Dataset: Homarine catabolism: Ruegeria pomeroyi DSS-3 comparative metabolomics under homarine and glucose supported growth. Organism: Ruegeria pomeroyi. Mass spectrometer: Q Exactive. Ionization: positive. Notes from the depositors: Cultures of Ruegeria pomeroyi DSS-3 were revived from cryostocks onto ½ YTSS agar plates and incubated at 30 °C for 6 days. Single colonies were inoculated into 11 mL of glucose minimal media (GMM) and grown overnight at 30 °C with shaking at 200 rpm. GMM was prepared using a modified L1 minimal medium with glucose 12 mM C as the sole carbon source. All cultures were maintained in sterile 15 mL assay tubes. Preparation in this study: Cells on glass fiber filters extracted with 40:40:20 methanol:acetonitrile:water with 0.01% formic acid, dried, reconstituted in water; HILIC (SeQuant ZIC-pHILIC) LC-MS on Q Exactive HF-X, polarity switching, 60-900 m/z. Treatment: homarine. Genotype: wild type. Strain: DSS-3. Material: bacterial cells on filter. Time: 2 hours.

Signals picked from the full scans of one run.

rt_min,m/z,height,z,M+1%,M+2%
2.12,290.1597,4.6e4,-,-,-
2.12,335.1337,3.2e4,-,-,-
2.12,165.1123,2.7e4,-,-,-
2.12,139.0948,2.0e4,-,-,-
2.12,166.0807,1.9e4,-,-,-
2.12,154.0976,1.8e4,-,-,-
2.12,296.0454,1.7e4,-,-,-
2.12,610.1838,1.6e4,-,-,-
2.13,177.1121,1.8e5,-,-,-
2.13,89.0602,1.3e5,-,-,-
2.13,312.1652,1.1e5,-,-,-
2.13,155.1179,7.0e4,-,-,-
2.13,342.2022,3.9e4,-,-,-
2.13,176.1281,2.9e4,-,-,-
2.13,358.2069,2.9e4,-,-,-
2.13,105.0699,2.4e4,-,-,-
2.13,278.2114,1.9e4,-,-,-
2.13,265.1282,1.7e4,-,-,-
2.13,391.9605,1.6e4,-,-,-
2.15,246.2064,2.1e5,1,17,-
2.15,267.1074,1.2e5,-,-,-
2.15,289.0892,1.0e5,-,-,-
2.15,341.0929,6.4e4,-,-,-
2.15,209.1222,5.2e4,-,-,-
2.15,86.0970,3.0e4,-,-,-
2.15,184.0970,2.6e4,-,-,-
2.15,420.3318,2.1e4,-,-,-
2.15,226.8755,2.0e4,-,-,-
2.15,216.0665,2.0e4,-,-,-
2.15,222.1126,1.9e4,-,-,-
2.15,297.1922,1.7e4,-,-,-
2.15,162.1108,1.6e4,-,-,-
2.16,138.0914,1.8e5,-,-,-
2.16,300.1651,1.2e5,-,-,-
2.16,283.1385,5.7e4,-,-,-
2.16,152.1071,4.3e4,-,-,-
2.16,96.0813,4.0e4,-,-,-
2.16,315.1581,2.7e4,-,-,-
2.16,169.0859,2.6e4,-,-,-
2.16,141.0470,2.3e4,-,-,-
2.16,285.2001,2.3e4,-,-,-
2.18,133.0762,4.0e4,-,-,-
2.18,277.0950,3.0e4,-,-,-
2.18,181.1273,2.8e4,-,-,-
2.18,306.1812,2.6e4,-,-,-
2.18,237.1234,2.3e4,-,-,-
2.18,463.2295,1.7e4,-,-,-
2.19,191.0918,1.1e5,-,-,-
2.19,298.1494,1.0e5,-,-,-
2.19,181.0261,8.4e4,-,-,-
2.19,281.1232,4.3e4,-,-,-
2.19,229.1547,4.0e4,-,-,-
2.19,236.1494,3.4e4,-,-,-
2.19,198.0526,3.3e4,-,-,-
2.19,316.2846,2.9e4,-,-,-
2.21,126.0551,1.4e5,-,-,-
2.21,203.1390,9.5e4,-,-,-
2.21,175.1079,7.1e4,-,-,-
2.21,217.1074,5.3e4,-,-,-
2.21,646.2914,4.9e4,-,-,-
2.21,136.1000,4.1e4,-,-,-
2.21,299.1627,3.5e4,-,-,-
2.21,235.1179,2.1e4,-,-,-
2.21,354.1759,1.9e4,-,-,-
2.22,228.0978,1.8e5,-,-,-
2.22,99.0445,1.6e5,-,-,-
2.22,143.0816,1.3e5,-,-,-
2.22,872.3332,1.3e5,1,31,26
2.22,166.0863,8.1e4,-,-,-
2.22,279.1339,8.0e4,-,-,-
2.22,204.1234,6.6e4,-,-,-
2.22,124.0759,6.3e4,-,-,-
2.22,328.1620,6.3e4,-,-,-
2.22,286.1497,5.6e4,-,-,-
2.22,229.0708,5.3e4,-,-,-
2.22,155.1067,5.1e4,-,-,-
2.22,316.1969,4.9e4,-,-,-
2.22,443.1610,4.0e4,-,-,-
2.22,134.0814,4.0e4,-,-,-
2.22,215.1391,3.9e4,-,-,-
2.22,134.0903,3.8e4,-,-,-
2.22,250.1288,3.7e4,-,-,-
2.22,120.0810,3.5e4,-,-,-
2.22,183.1130,3.2e4,-,-,-
2.22,227.1753,3.1e4,-,-,-
2.22,167.0816,3.1e4,-,-,-
2.22,294.1543,2.8e4,-,-,-
2.22,302.1963,2.4e4,-,-,-
2.22,211.1076,2.2e4,-,-,-
2.22,233.1020,1.9e4,-,-,-
2.22,105.0701,1.8e4,-,-,-
2.22,182.0813,1.8e4,-,-,-
2.22,245.1395,1.7e4,-,-,-
2.24,314.1852,2.0e5,-,-,-
2.24,264.1079,1.9e5,-,-,-
2.24,90.0555,1.7e5,-,-,-
2.24,138.0550,1.5e5,-,-,-
2.24,132.1020,1.5e5,-,-,-
2.24,170.1176,1.5e5,-,-,-
2.24,188.1282,1.4e5,-,-,-
2.24,152.0706,1.1e5,-,-,-
2.24,142.1227,1.1e5,-,-,-
2.24,189.1234,1.0e5,-,-,-
2.24,292.1391,9.2e4,-,-,-
2.24,172.0969,8.8e4,-,-,-
2.24,450.2489,8.7e4,-,-,-
2.24,192.0957,8.4e4,-,-,-
2.24,223.1179,8.3e4,-,-,-
2.24,315.1904,8.3e4,-,-,-
2.24,269.0632,8.0e4,-,-,-
2.24,233.1497,6.7e4,-,-,-
2.24,359.2428,6.4e4,1,35,-
2.24,186.1125,5.9e4,-,-,-
2.24,610.2285,5.4e4,-,-,-
2.24,158.0813,4.5e4,-,-,-
2.24,268.1391,4.5e4,-,-,-
2.24,445.1836,4.4e4,2,38,-
2.24,231.1343,4.3e4,-,-,-
2.24,296.1348,4.0e4,-,-,-
2.24,219.1340,3.6e4,-,-,-
2.24,131.1180,2.9e4,-,-,-
2.24,87.0447,2.6e4,-,-,-
2.24,155.0703,2.4e4,-,-,-
2.24,197.0921,2.3e4,-,-,-
2.24,198.1126,2.2e4,-,-,-
2.24,147.0554,2.1e4,-,-,-
2.24,148.0955,1.7e4,-,-,-
2.24,226.1074,1.7e4,-,-,-
2.26,95.0609,2.1e5,-,-,-
2.26,123.0667,2.1e5,-,-,-
2.26,154.0975,2.0e5,-,-,-
2.26,164.0932,1.7e5,-,-,-
2.26,125.0824,1.6e5,-,-,-
2.26,126.0664,1.6e5,-,-,-
2.26,125.0711,1.5e5,-,-,-
2.26,84.0563,1.4e5,-,-,-
2.26,175.0977,1.2e5,-,-,-
2.26,152.0819,1.2e5,-,-,-
2.26,108.0560,1.2e5,-,-,-
2.26,138.0663,1.2e5,-,-,-
2.26,113.0713,1.2e5,-,-,-
2.26,102.0666,1.0e5,-,-,-
2.26,99.0670,1.0e5,-,-,-
2.26,156.0769,9.8e4,-,-,-
2.26,208.1187,9.8e4,-,-,-
2.26,85.0766,9.8e4,-,-,-
2.26,117.0662,9.2e4,-,-,-
2.26,127.0868,9.2e4,-,-,-
2.26,114.0665,8.9e4,-,-,-
2.26,176.0930,8.5e4,-,-,-
2.26,139.0979,8.3e4,-,-,-
2.26,232.1193,8.2e4,-,-,-
2.26,145.0972,8.1e4,-,-,-
2.26,148.0869,7.9e4,-,-,-
2.26,150.1027,7.5e4,-,-,-
2.26,281.0567,7.5e4,-,-,-
2.26,128.0820,7.5e4,-,-,-
2.26,205.1076,7.5e4,-,-,-
2.26,103.0870,7.1e4,-,-,-
2.26,134.0714,6.8e4,-,-,-
2.26,111.0921,6.6e4,-,-,-
2.26,153.0771,6.4e4,-,-,-
2.26,109.0764,6.1e4,-,-,-
2.26,164.0821,5.9e4,-,-,-
2.26,139.0866,5.8e4,-,-,-
2.26,126.1028,5.8e4,-,-,-
2.26,218.1030,5.7e4,-,-,-
2.26,115.0869,5.7e4,-,-,-
2.26,131.0817,5.1e4,-,-,-
2.26,142.0975,5.1e4,-,-,-
2.26,195.0879,5.1e4,-,-,-
2.26,82.0658,4.8e4,-,-,-
2.26,234.1343,4.6e4,-,-,-
2.26,216.1238,4.4e4,-,-,-
2.26,141.0659,4.2e4,-,-,-
2.26,137.0710,4.0e4,-,-,-
2.26,233.1137,4.0e4,-,-,-
2.26,129.1024,3.8e4,-,-,-
2.26,96.0562,3.8e4,-,-,-
2.26,246.1339,3.2e4,-,-,-
2.26,157.0973,3.1e4,-,-,-
2.26,138.0853,3.1e4,-,-,-
2.26,85.0403,3.0e4,-,-,-
2.26,142.0863,3.0e4,-,-,-
2.26,244.1182,2.8e4,-,-,-
2.26,156.1133,2.6e4,-,-,-
2.26,144.1020,2.5e4,-,-,-
2.26,162.0088,2.4e4,-,-,-
2.26,231.1232,2.2e4,-,-,-
2.26,218.1389,2.1e4,-,-,-
2.26,113.0600,2.0e4,-,-,-
2.26,89.1079,1.9e4,-,-,-
2.27,154.0863,6.6e4,-,-,-
2.27,155.0339,3.4e4,-,-,-
2.27,585.2867,2.6e4,-,-,-
2.27,170.1288,2.3e4,-,-,-
2.27,160.0969,1.9e4,-,-,-
2.29,100.1125,1.7e5,-,-,-
2.29,191.1108,5.9e4,-,-,-
2.29,257.0632,3.2e4,-,-,-
2.29,176.1394,2.6e4,-,-,-
2.29,330.2639,2.3e4,-,-,-
2.29,61.0485,2.3e4,-,-,-
2.29,257.1498,2.2e4,-,-,-
2.29,144.9275,2.0e4,-,-,-
2.30,60.0650,2.2e5,-,-,-
2.30,141.1135,1.8e5,-,-,-
2.30,105.0744,1.5e5,-,-,-
2.30,225.2074,1.1e5,-,-,-
2.30,144.0656,7.1e4,-,-,-
2.30,315.3006,5.0e4,-,-,-
2.30,193.0947,4.2e4,-,-,-
2.30,367.0942,2.8e4,-,-,-
2.30,123.1170,2.5e4,-,-,-
2.30,445.1652,2.5e4,-,-,-
2.30,213.0933,2.4e4,-,-,-
2.30,279.0450,2.3e4,-,-,-
2.30,167.1068,2.2e4,-,-,-
2.30,150.0915,2.1e4,-,-,-
2.30,97.9918,2.0e4,-,-,-
2.30,114.0553,1.9e4,-,-,-
2.30,258.2793,1.8e4,-,-,-
2.30,226.8691,1.7e4,-,-,-
2.32,298.0970,9.3e4,-,-,-
2.33,139.0179,3.8e4,-,-,-
2.33,139.0502,3.3e4,-,-,-
2.33,188.0319,1.9e4,-,-,-
2.33,241.1048,1.8e4,-,-,-
2.33,141.0910,1.6e4,-,-,-
2.35,119.0899,1.3e5,-,-,-
2.35,209.1020,6.4e4,-,-,-
2.35,121.0399,2.0e4,-,-,-
2.37,127.0729,7.1e4,-,-,-
2.37,226.1286,3.1e4,-,-,-
2.40,210.0584,1.6e4,-,-,-
2.42,62.9825,4.1e4,-,-,-
2.42,139.0502,3.5e4,-,-,-
2.43,96.0449,8.0e4,-,-,-
2.43,321.1653,1.6e4,-,-,-
2.43,299.1005,1.6e4,-,-,-
2.45,97.0845,1.7e4,-,-,-
2.46,276.1078,1.2e5,1,13,-
2.48,278.9032,2.8e4,-,-,-
2.48,423.1827,1.7e4,-,-,-
2.49,170.9699,2.3e4,-,-,-
2.49,268.1544,1.6e4,-,-,-
2.51,142.1169,1.8e4,-,-,-
2.54,96.0449,1.1e5,-,-,-
2.54,172.1525,1.6e4,-,-,-
2.57,89.0715,4.4e4,-,-,-
2.59,100.0762,1.8e5,-,-,-
2.61,304.2845,1.7e4,-,-,-
2.64,120.0658,1.9e4,-,-,-
2.65,60.0452,2.1e5,-,-,-
2.65,161.0923,1.8e4,-,-,-
2.75,151.1230,1.8e4,-,-,-
2.80,115.0695,2.7e4,-,-,-
2.80,371.3268,2.0e4,-,-,-
2.81,151.0915,2.6e4,-,-,-
2.89,97.0401,9.4e4,-,-,-
2.92,168.0962,3.0e4,-,-,-
2.92,133.0636,2.3e4,-,-,-
2.92,227.2005,1.6e4,-,-,-
2.97,148.0952,1.8e4,-,-,-
2.99,167.0929,4.5e4,-,-,-
2.99,154.0976,2.0e4,-,-,-
2.99,169.1084,1.8e4,-,-,-
2.99,149.0822,1.6e4,-,-,-
3.02,69.0455,6.7e4,-,-,-
3.02,236.0730,3.6e4,-,-,-
3.02,84.0814,1.6e4,-,-,-
3.02,365.3162,1.6e4,-,-,-
3.03,127.0736,5.2e4,-,-,-
3.03,105.0451,5.0e4,-,-,-
3.03,140.0107,2.0e4,-,-,-
3.08,153.0574,2.5e4,-,-,-
3.08,211.1077,1.6e4,-,-,-
3.10,86.0607,2.0e5,-,-,-
3.10,229.1915,1.6e4,-,-,-
3.11,261.1210,1.6e5,-,-,-
3.11,216.0664,4.9e4,-,-,-
3.13,175.0392,6.5e4,-,-,-
3.13,342.2024,3.6e4,-,-,-
3.13,139.0503,3.5e4,-,-,-
3.14,86.0606,2.0e5,-,-,-
3.14,100.1126,1.4e5,-,-,-
3.14,131.0755,9.0e4,-,-,-
3.16,257.0631,2.6e4,-,-,-
3.16,397.2697,2.5e4,-,-,-
3.18,552.8709,1.9e4,-,-,-
3.19,259.0748,2.6e4,-,-,-
3.19,183.1017,1.6e4,-,-,-
3.21,424.3632,1.8e4,-,-,-
3.21,80.9485,1.6e4,-,-,-
3.22,86.0606,2.0e5,1,6,-
3.22,100.0762,1.9e5,-,-,-
3.22,262.1244,2.5e4,-,-,-
3.22,335.1578,1.7e4,-,-,-
3.24,125.0824,6.5e4,-,-,-
3.24,137.0822,5.0e4,-,-,-
3.24,136.0870,3.5e4,-,-,-
3.24,156.0769,2.3e4,-,-,-
3.24,405.1996,1.8e4,-,-,-
3.24,114.0553,1.6e4,-,-,-
3.27,69.0454,2.8e4,-,-,-
3.30,300.1692,1.8e4,-,-,-
3.32,133.0636,2.3e4,-,-,-
3.38,168.0656,3.0e4,-,-,-
3.38,137.0823,2.0e4,-,-,-
3.43,150.0550,1.6e4,-,-,-
3.45,170.0780,5.9e4,-,-,-
3.45,152.0675,4.0e4,-,-,-
3.48,154.0802,6.5e4,-,-,-
3.48,125.0791,2.8e4,-,-,-
3.48,97.0845,2.5e4,-,-,-
3.49,154.0499,6.2e4,-,-,-
3.49,170.1003,3.4e4,-,-,-
3.51,91.0296,8.8e4,-,-,-
3.51,237.1962,1.6e4,-,-,-
3.54,60.0452,2.0e5,-,-,-
3.54,423.1826,1.7e4,-,-,-
3.54,172.0967,1.6e4,-,-,-
3.56,172.0908,1.0e5,-,-,-
3.56,231.9854,2.6e4,-,-,-
3.56,272.1240,1.6e4,-,-,-
3.57,160.0605,5.8e4,-,-,-
3.60,289.1142,1.9e4,-,-,-
3.63,209.1021,2.4e4,-,-,-
3.65,188.1282,1.8e4,-,-,-
3.70,173.1002,3.6e4,-,-,-
3.71,134.0602,5.4e4,-,-,-
3.73,141.0659,1.6e5,-,-,-
3.73,74.0607,1.3e5,-,-,-
3.73,276.1078,6.4e4,-,-,-
3.78,182.0813,1.7e4,-,-,-
3.82,60.0452,1.9e5,-,-,-
3.82,282.1197,2.6e4,-,-,-
3.82,218.0726,2.5e4,-,-,-
3.82,475.2973,2.4e4,-,-,-
3.84,139.0866,1.6e4,-,-,-
3.84,335.1576,1.6e4,-,-,-
3.86,116.0709,1.2e5,-,-,-
3.90,100.0762,1.6e5,-,-,-
3.94,86.0606,1.8e5,-,-,-
4.00,191.0485,4.4e4,-,-,-
4.06,75.0560,2.0e5,-,-,-
4.06,148.0869,2.0e5,-,-,-
4.06,99.0921,1.9e5,-,-,-
4.06,153.0770,1.9e5,-,-,-
4.06,176.0929,1.7e5,-,-,-
4.06,195.1235,1.6e5,-,-,-
4.06,141.0659,1.2e5,-,-,-
4.06,129.0660,1.1e5,-,-,-
4.06,232.1194,1.1e5,-,-,-
4.06,233.1141,1.1e5,-,-,-
4.06,96.0561,1.1e5,-,-,-
4.06,202.1802,1.1e5,-,-,-
4.06,204.1241,9.7e4,-,-,-
4.06,157.0971,9.7e4,-,-,-
4.06,85.0402,9.5e4,-,-,-
4.06,111.0669,9.3e4,-,-,-
4.06,135.0665,8.9e4,-,-,-
4.06,155.0815,8.8e4,-,-,-
4.06,130.0613,8.1e4,-,-,-
4.06,127.0615,8.0e4,-,-,-
4.06,203.1034,7.7e4,-,-,-
4.06,150.0774,7.7e4,-,-,-
4.06,107.0608,7.5e4,-,-,-
4.06,127.0503,7.5e4,-,-,-
4.06,100.0398,6.4e4,-,-,-
4.06,262.1424,6.3e4,-,-,-
4.06,114.0552,6.2e4,-,-,-
4.06,121.0763,6.0e4,-,-,-
4.06,159.0764,4.6e4,-,-,-
4.06,105.0669,4.6e4,-,-,-
4.06,167.0817,4.1e4,-,-,-
4.06,153.0660,3.0e4,-,-,-
4.06,119.0826,2.9e4,-,-,-
4.06,244.1187,2.8e4,-,-,-
4.06,72.0451,2.6e4,-,-,-
4.06,216.0967,2.6e4,-,-,-
4.06,82.0658,2.4e4,-,-,-
4.06,133.0630,2.2e4,-,-,-
4.08,258.2792,2.1e4,-,-,-
4.08,216.0493,2.1e4,-,-,-
4.09,228.2323,9.5e4,1,20,-
4.09,150.1126,6.8e4,-,-,-
4.09,120.0810,5.1e4,-,-,-
4.09,244.2636,3.2e4,-,-,-
4.09,200.1646,1.6e4,-,-,-
4.11,180.1211,1.4e5,-,-,-
4.11,161.1285,7.4e4,-,-,-
4.11,303.1662,4.1e4,-,-,-
4.11,182.0480,2.2e4,-,-,-
4.11,278.9032,2.1e4,-,-,-
4.11,73.0655,1.8e4,-,-,-
4.11,146.0812,1.7e4,-,-,-
4.13,144.1747,2.2e5,1,10,-
4.13,132.0776,5.2e4,-,-,-
4.13,163.0945,3.8e4,-,-,-
